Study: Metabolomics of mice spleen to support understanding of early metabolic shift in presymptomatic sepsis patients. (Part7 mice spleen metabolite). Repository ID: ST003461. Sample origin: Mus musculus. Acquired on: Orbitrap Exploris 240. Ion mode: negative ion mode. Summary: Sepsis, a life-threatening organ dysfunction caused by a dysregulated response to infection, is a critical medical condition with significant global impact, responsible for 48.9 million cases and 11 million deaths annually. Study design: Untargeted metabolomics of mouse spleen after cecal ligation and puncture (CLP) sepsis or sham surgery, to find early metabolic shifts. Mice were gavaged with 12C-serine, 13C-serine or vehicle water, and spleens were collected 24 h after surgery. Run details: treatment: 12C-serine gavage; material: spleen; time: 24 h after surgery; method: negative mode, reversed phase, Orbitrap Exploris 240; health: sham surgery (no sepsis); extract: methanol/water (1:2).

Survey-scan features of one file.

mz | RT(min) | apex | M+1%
604.793 | 7.73 | 3.5e4 | -
318.872 | 7.73 | 3.1e4 | -
464.803 | 7.74 | 4.2e4 | -
426.968 | 7.75 | 1.2e5 | -
416.208 | 7.75 | 1.0e5 | -
348.220 | 7.75 | 4.7e4 | -
327.163 | 7.77 | 4.1e4 | -
385.163 | 7.77 | 3.2e4 | -
200.859 | 7.78 | 4.3e4 | -
464.880 | 7.78 | 3.4e4 | -
237.873 | 7.78 | 3.2e4 | -
165.894 | 7.78 | 3.2e4 | -
253.145 | 7.79 | 7.9e4 | -
255.929 | 7.79 | 7.4e4 | -
539.825 | 7.79 | 3.4e4 | -
257.920 | 7.80 | 4.5e4 | -
339.163 | 7.81 | 3.5e4 | -
511.827 | 7.81 | 3.1e4 | -
381.987 | 7.82 | 1.8e5 | -
363.924 | 7.82 | 7.9e4 | -
136.984 | 7.82 | 3.8e4 | -
147.939 | 7.82 | 3.4e4 | -
321.872 | 7.82 | 3.4e4 | -
263.866 | 7.83 | 3.5e4 | -
131.944 | 7.83 | 3.2e4 | -
138.020 | 7.83 | 3.1e4 | -
610.810 | 7.84 | 5.5e4 | -
142.929 | 7.84 | 4.0e4 | -
229.145 | 7.85 | 9.1e4 | -
362.941 | 7.85 | 5.3e4 | -
330.899 | 7.86 | 3.8e4 | -
204.897 | 7.86 | 3.6e4 | -
154.974 | 7.88 | 3.3e4 | -
538.826 | 7.88 | 3.3e4 | -
223.901 | 7.89 | 8.6e4 | -
690.750 | 7.89 | 4.4e4 | -
672.780 | 7.89 | 3.2e4 | -
315.181 | 7.90 | 7.4e4 | -
452.923 | 7.90 | 5.4e4 | -
224.909 | 7.90 | 4.8e4 | -
598.854 | 7.91 | 4.8e4 | -
616.767 | 7.91 | 4.0e4 | -
402.867 | 7.91 | 4.0e4 | -
327.906 | 7.91 | 3.4e4 | -
341.179 | 7.92 | 4.4e4 | -
130.984 | 7.92 | 3.4e4 | -
221.842 | 7.92 | 3.1e4 | -
398.887 | 7.93 | 3.9e4 | -
384.874 | 7.93 | 3.1e4 | -
133.907 | 7.94 | 1.3e5 | -
127.942 | 7.94 | 5.1e4 | -
83.931 | 7.94 | 4.7e4 | -
309.857 | 7.94 | 4.3e4 | -
474.192 | 7.94 | 3.7e4 | -
115.957 | 7.94 | 3.5e4 | -
289.895 | 7.94 | 3.5e4 | -
724.703 | 7.95 | 5.5e4 | -
617.768 | 7.95 | 5.1e4 | -
519.778 | 7.95 | 4.7e4 | -
216.870 | 7.95 | 3.7e4 | -
515.823 | 7.95 | 3.5e4 | -
223.951 | 7.95 | 3.3e4 | -
188.888 | 7.95 | 3.2e4 | -
141.936 | 7.95 | 3.2e4 | -
417.850 | 7.95 | 3.2e4 | -
428.070 | 7.96 | 2.0e5 | -
438.098 | 7.96 | 2.0e5 | -
418.041 | 7.96 | 1.3e5 | -
223.134 | 7.96 | 6.3e4 | -
339.807 | 7.96 | 5.2e4 | -
338.874 | 7.96 | 4.1e4 | -
744.784 | 7.96 | 3.8e4 | -
344.864 | 7.96 | 3.5e4 | -
324.908 | 7.96 | 3.4e4 | -
464.879 | 7.96 | 3.2e4 | -
406.862 | 7.96 | 3.2e4 | -
690.695 | 7.96 | 3.1e4 | -
239.067 | 7.97 | 1.1e5 | -
180.067 | 7.97 | 1.0e5 | -
473.996 | 7.97 | 4.1e4 | -
669.750 | 7.97 | 3.7e4 | -
223.901 | 7.98 | 9.5e4 | -
102.934 | 7.98 | 8.4e4 | -
489.825 | 7.98 | 3.8e4 | -
403.849 | 7.98 | 3.1e4 | -
191.932 | 8.00 | 4.8e4 | -
541.824 | 8.00 | 4.0e4 | -
530.793 | 8.00 | 3.6e4 | -
171.886 | 8.00 | 3.5e4 | -
747.692 | 8.01 | 5.3e4 | -
778.711 | 8.01 | 4.0e4 | -
195.139 | 8.02 | 6.8e4 | -
556.720 | 8.02 | 4.1e4 | -
860.678 | 8.03 | 3.6e4 | -
165.844 | 8.04 | 3.9e4 | -
130.984 | 8.04 | 3.3e4 | -
243.160 | 8.05 | 1.7e5 | -
194.082 | 8.05 | 7.4e4 | -
146.966 | 8.05 | 7.4e4 | -
477.778 | 8.05 | 4.2e4 | -
